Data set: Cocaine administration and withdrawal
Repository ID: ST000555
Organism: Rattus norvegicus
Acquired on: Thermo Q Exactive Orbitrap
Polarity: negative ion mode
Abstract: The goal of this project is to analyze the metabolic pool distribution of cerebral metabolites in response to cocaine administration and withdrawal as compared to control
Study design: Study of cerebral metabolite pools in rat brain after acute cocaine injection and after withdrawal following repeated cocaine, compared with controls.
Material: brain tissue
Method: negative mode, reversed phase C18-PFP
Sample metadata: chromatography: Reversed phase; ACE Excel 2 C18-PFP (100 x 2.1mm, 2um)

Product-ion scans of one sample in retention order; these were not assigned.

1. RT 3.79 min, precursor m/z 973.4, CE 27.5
++++ (above 50% of base peak): [750.1	778.7]
+++ (15-50%): [714.6	743.0	777.7	874.0]
++ (4-15%): [728.4	729.2	751.0	769.7	779.5	827.1	836.3	873.4	880.6	896.4	909.4	942.8	955.7	956.5	964.5]
+ (below 4%): [741.0]

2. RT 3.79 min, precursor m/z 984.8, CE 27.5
++++ (above 50% of base peak): [761.1	789.6]
+++ (15-50%): [788.6	790.5	847.2]
++ (4-15%): [679.5	725.6	726.6	728.5	747.0	750.4	751.6	752.9	754.0	762.0	838.2	839.0	848.0	884.7	885.6]
+ (below 4%): [748.5	953.5]

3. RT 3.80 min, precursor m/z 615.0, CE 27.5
++++ (above 50% of base peak): [581.7	599.4]
++ (4-15%): [423.2	570.6	577.2	594.9	601.3	603.8]
+ (below 4%): [598.6]

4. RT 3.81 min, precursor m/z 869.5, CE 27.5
++++ (above 50% of base peak): [738.4]
+++ (15-50%): [739.4]
++ (4-15%): [659.4]
+ (below 4%): [618.4	694.4]

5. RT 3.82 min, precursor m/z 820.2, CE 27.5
++++ (above 50% of base peak): [775.8]
+++ (15-50%): [487.3	807.9]
++ (4-15%): [472.4	702.1	703.0	723.7	724.5	732.9	761.1	765.5	769.6	770.3	793.6	798.1	799.3	801.9	802.6	804.0	808.7]
+ (below 4%): [496.3	788.9]

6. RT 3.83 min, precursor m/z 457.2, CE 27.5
++++ (above 50% of base peak): [345.2	375.2	377.2]
+++ (15-50%): [313.1	343.2	346.2	376.3	378.2]
++ (4-15%): [311.1	344.2]
+ (below 4%): [314.2]

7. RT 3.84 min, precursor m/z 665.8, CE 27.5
++++ (above 50% of base peak): [632.6]
++ (4-15%): [627.7	632.0	652.2]
+ (below 4%): [628.5]

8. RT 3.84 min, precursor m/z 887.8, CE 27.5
++++ (above 50% of base peak): [843.7	869.8]
+++ (15-50%): [487.3	825.7	826.6	837.7	843.1	875.6]
++ (4-15%): [472.4	488.1	496.5	715.0	795.4	800.4	801.2	827.8	833.4	865.5	866.3	870.7	871.8	876.5]

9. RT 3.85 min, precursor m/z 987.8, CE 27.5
++++ (above 50% of base peak): [764.2	792.7]
+++ (15-50%): [728.7	756.2	765.1	791.8	793.6	850.2	875.9	876.6	887.8]
++ (4-15%): [755.2	757.3	783.7	841.3	888.6	894.8	910.2	965.4	969.6	970.5	978.6]

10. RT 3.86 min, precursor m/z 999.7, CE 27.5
++++ (above 50% of base peak): [978.2]
+++ (15-50%): [775.2	803.4	804.1]
++ (4-15%): [499.3	739.5	767.8	776.2	792.8	861.3	862.0	887.6	898.7	905.1	969.3	979.0]
+ (below 4%): [761.3	802.5	841.2]

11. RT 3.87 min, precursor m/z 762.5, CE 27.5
++++ (above 50% of base peak): [739.7	744.1	746.7	747.4]
+++ (15-50%): [742.6	750.5	751.4]
++ (4-15%): [731.6	732.4	735.2	736.5]
+ (below 4%): [683.6	728.8	749.0]

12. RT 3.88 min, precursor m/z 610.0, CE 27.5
++++ (above 50% of base peak): [594.1	596.9	600.1]
+++ (15-50%): [588.1	591.4	595.2	597.8]
++ (4-15%): [316.8	423.4	550.5	563.5	585.5	588.9	590.4	592.1	593.2	596.2	599.0]

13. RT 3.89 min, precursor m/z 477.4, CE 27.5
++++ (above 50% of base peak): [391.2	415.4]
+++ (15-50%): [392.3	459.3]
++ (4-15%): [416.4	460.3]
+ (below 4%): [233.2]

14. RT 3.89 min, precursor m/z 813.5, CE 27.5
++++ (above 50% of base peak): [801.1]
+++ (15-50%): [745.9	793.2	794.1	797.0	797.9	798.9]
++ (4-15%): [735.1	749.4	750.5	753.6	758.2	778.4	786.2	796.3]
+ (below 4%): [683.8	782.5	788.8	802.3]

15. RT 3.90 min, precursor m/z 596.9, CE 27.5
++++ (above 50% of base peak): [586.0]
+++ (15-50%): [578.5	584.8]
++ (4-15%): [423.4	564.0	573.9	577.2	580.4	581.4]
+ (below 4%): [556.1	563.3]

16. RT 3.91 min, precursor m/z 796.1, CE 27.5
++++ (above 50% of base peak): [755.5	765.3	780.1	781.4	786.0]
+++ (15-50%): [717.1	727.1	759.6	766.0	771.3	771.9	774.0	775.2	776.1	780.8]
++ (4-15%): [721.0	737.1	741.9	749.4	751.6	769.5	784.3]

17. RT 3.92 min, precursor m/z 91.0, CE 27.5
++++ (above 50% of base peak): [91.0]
++ (4-15%): [59.0	70.9	88.9]

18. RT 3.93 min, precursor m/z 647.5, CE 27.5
++++ (above 50% of base peak): [635.7]
+++ (15-50%): [614.4	631.3]
++ (4-15%): [580.4	602.8	606.8	609.8	615.0	626.7	628.0	633.7	636.8]
+ (below 4%): [584.9	605.8	618.4	634.4]

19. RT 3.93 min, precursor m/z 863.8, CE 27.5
++++ (above 50% of base peak): [841.9	847.7	853.8]
+++ (15-50%): [809.6	837.5	838.1	843.8]
++ (4-15%): [756.6	760.3	764.4	774.4	799.5	804.2	819.1	832.2	842.8	844.4	845.4	848.7	851.5]
+ (below 4%): [803.5	805.7]

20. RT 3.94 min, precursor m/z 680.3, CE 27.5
++++ (above 50% of base peak): [669.3]
++ (4-15%): [661.8]

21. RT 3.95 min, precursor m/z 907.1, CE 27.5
++++ (above 50% of base peak): [891.5	892.5	897.1]
+++ (15-50%): [876.5	882.2	882.8	886.4	887.5	890.8]
++ (4-15%): [349.2	789.3	866.1	870.5	872.5	880.4	885.1	895.1	896.1]
+ (below 4%): [826.3	866.9	877.3	881.3]

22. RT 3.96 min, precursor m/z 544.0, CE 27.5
++++ (above 50% of base peak): [529.1	532.0]
+++ (15-50%): [523.4	534.4]
++ (4-15%): [525.7	530.0	531.3	535.4]

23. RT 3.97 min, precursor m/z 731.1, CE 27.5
++++ (above 50% of base peak): [675.6]
+++ (15-50%): [668.1	716.0]
++ (4-15%): [349.1	668.9	671.5	676.5	685.2	692.8	696.8	702.5	712.6	720.0]
+ (below 4%): [537.1	686.0	719.1]

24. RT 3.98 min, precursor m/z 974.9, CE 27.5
++++ (above 50% of base peak): [959.0	965.0]
+++ (15-50%): [952.9	954.9	959.7	964.4]
++ (4-15%): [349.2	836.5	842.1	885.4	901.4	927.4	949.1	953.8	955.8	956.8	962.6	963.3]
+ (below 4%): [925.0	943.0	944.3	966.0]

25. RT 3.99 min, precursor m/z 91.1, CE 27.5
++++ (above 50% of base peak): [90.9]
++ (4-15%): [59.0	70.9]
+ (below 4%): [88.9]

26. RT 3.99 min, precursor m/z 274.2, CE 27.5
++++ (above 50% of base peak): [230.1]
++ (4-15%): [200.1	231.1]

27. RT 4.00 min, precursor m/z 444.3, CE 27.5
++++ (above 50% of base peak): [400.2	426.3]
+++ (15-50%): [225.0	314.2	315.2	382.2	401.3	425.4	427.3]
++ (4-15%): [128.0	146.1	181.0	194.1	304.2	316.3	356.3]
+ (below 4%): [297.3	411.1]

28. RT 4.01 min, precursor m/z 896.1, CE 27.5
++++ (above 50% of base peak): [876.6]
+++ (15-50%): [719.6	762.5	779.4	782.2	850.5	851.1	857.0	864.7	865.6	867.0	871.1	875.6	879.2	880.1]
++ (4-15%): [431.6	505.4	810.3	858.6	870.2	877.7	880.7]

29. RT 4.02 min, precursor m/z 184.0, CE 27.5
++++ (above 50% of base peak): [88.9	138.9	165.0]
+++ (15-50%): [141.2	155.1]
++ (4-15%): [57.0	69.1	100.9	113.0	114.1	114.7	125.1	137.2	139.9	144.9	152.8	154.2	156.2	166.1	167.1	174.2]
+ (below 4%): [110.3]

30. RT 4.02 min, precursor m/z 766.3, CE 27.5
++++ (above 50% of base peak): [725.7	735.7	741.6	745.6	751.7	756.3]
+++ (15-50%): [687.4	742.4	746.4	750.3]
++ (4-15%): [697.1	707.0	712.1	722.1	726.5	729.8	731.9	740.0	744.5	747.2	752.5	754.5]
